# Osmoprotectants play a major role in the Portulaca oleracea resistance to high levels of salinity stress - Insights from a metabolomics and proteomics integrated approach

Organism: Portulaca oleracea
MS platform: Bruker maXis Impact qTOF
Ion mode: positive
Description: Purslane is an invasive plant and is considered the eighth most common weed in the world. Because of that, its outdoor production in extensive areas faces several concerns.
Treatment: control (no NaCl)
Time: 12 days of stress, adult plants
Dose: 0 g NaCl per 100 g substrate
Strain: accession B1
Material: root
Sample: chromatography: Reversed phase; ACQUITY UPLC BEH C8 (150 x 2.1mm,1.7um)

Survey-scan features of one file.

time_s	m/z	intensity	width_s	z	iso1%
1022	292.8	1.3e3	2	-	-
1023	674.9	2.3e3	6	-	-
1023	606.9	1.7e3	2	-	-
1023	365.2	1.6e3	8	-	-
1023	551.6	1.4e3	4	-	-
1023	675.4	1.7e3	6	-	-
1023	371.3	1.7e3	5	-	-
1024	606.4	2.3e3	5	-	-
1024	610.2	1.5e3	5	-	-
1024	665.0	2.2e3	5	-	-
1024	265.1	2.1e3	4	-	-
1024	471.1	2.0e3	6	-	-
1024	526.4	1.5e3	2	-	-
1025	343.1	2.4e3	2	-	-
1025	229.2	1.7e3	2	-	-
1025	241.2	1.6e3	2	-	-
1025	246.1	2.2e3	2	-	-
1025	623.9	1.5e3	5	-	-
1026	261.9	2.3e3	4	-	-
1026	121.0	1.6e3	3	-	-
1026	284.9	1.6e3	2	-	-
1026	449.8	1.5e3	2	-	-
1026	222.1	2.4e3	4	-	-
1026	313.9	2.3e3	1	-	-
1026	295.9	2.3e3	8	-	-
1026	469.8	2.3e3	2	-	-
1026	304.9	2.2e3	3	-	-
1026	130.0	2.0e3	2	-	-
1026	273.9	1.8e3	2	-	-
1027	92.9	2.3e3	3	-	-
1027	118.5	1.7e3	2	-	-
1027	79.5	2.4e3	2	-	-
1027	331.9	2.3e3	3	-	-
1027	115.5	1.5e3	2	-	-
1027	266.9	1.4e3	2	-	-
1027	77.5	2.4e3	3	-	-
1027	289.9	2.2e3	3	-	-
1027	159.9	2.2e3	6	-	-
1027	138.0	2.0e3	4	-	-
1027	80.5	1.5e3	1	-	-
1028	105.5	2.0e3	2	-	-
1028	102.9	1.7e3	3	-	-
1028	116.5	1.9e3	2	-	-
1028	278.9	1.7e3	4	-	-
1028	197.0	2.4e3	6	-	-
1028	271.9	1.7e3	5	-	-
1028	275.9	1.6e3	5	-	-
1028	170.0	1.2e3	3	-	-
1029	200.0	2.4e3	12	-	-
1029	161.0	2.1e3	8	-	-
1029	108.0	1.5e3	3	-	-
1029	318.9	2.3e3	5	-	-
1029	300.9	1.9e3	4	-	-
1029	253.0	1.6e3	3	-	-
1029	276.9	1.5e3	4	-	-
1030	158.0	2.3e3	12	-	-
1030	131.0	2.2e3	2	-	-
1031	151.9	1.8e3	5	-	-
1031	77.0	1.7e3	7	-	-
1032	123.0	2.2e3	16	-	-
1032	202.0	1.6e3	11	-	-
1032	145.5	1.3e3	2	-	-
1032	277.9	1.7e3	12	-	-
1034	426.8	2.2e3	6	-	-
1034	225.1	1.8e3	7	-	-
1035	282.9	2.3e3	9	-	-
1035	408.8	1.2e3	6	-	-
1035	258.9	2.0e3	3	-	-
1035	179.0	1.5e3	2	-	-
1035	145.5	1.5e3	3	-	-
1036	184.0	2.1e3	20	-	-
1036	471.8	1.7e3	5	-	-
1036	323.9	1.6e3	6	-	-
1036	512.8	1.5e3	5	-	-
1037	280.9	1.8e3	5	-	-
1037	81.5	1.3e3	2	-	-
1038	167.0	2.3e3	4	-	-
1038	271.8	1.7e3	3	-	-
1038	293.9	1.4e3	2	-	-
1038	130.0	1.4e3	3	-	-
1039	192.0	1.3e3	2	-	-
1040	313.9	2.0e3	4	-	-
1041	161.0	1.7e3	5	-	-
1041	222.0	1.2e3	3	-	-
1042	275.9	2.1e3	24	-	-
1042	103.0	1.5e3	8	-	-
1042	231.9	2.4e3	8	-	-
1042	174.0	2.1e3	14	-	-
1042	213.9	2.0e3	3	-	-
1042	185.0	1.8e3	7	-	-
1042	277.9	1.3e3	3	-	-
1042	149.0	1.7e3	22	-	-
1043	147.0	1.2e3	3	-	-
1044	158.0	1.6e3	13	-	-
1044	156.0	1.3e3	3	-	-
1045	115.0	1.9e3	13	-	-
1045	130.0	1.3e3	3	-	-
1045	161.0	1.9e3	9	-	-
1045	280.9	1.8e3	15	-	-
1046	264.9	2.2e3	19	-	-
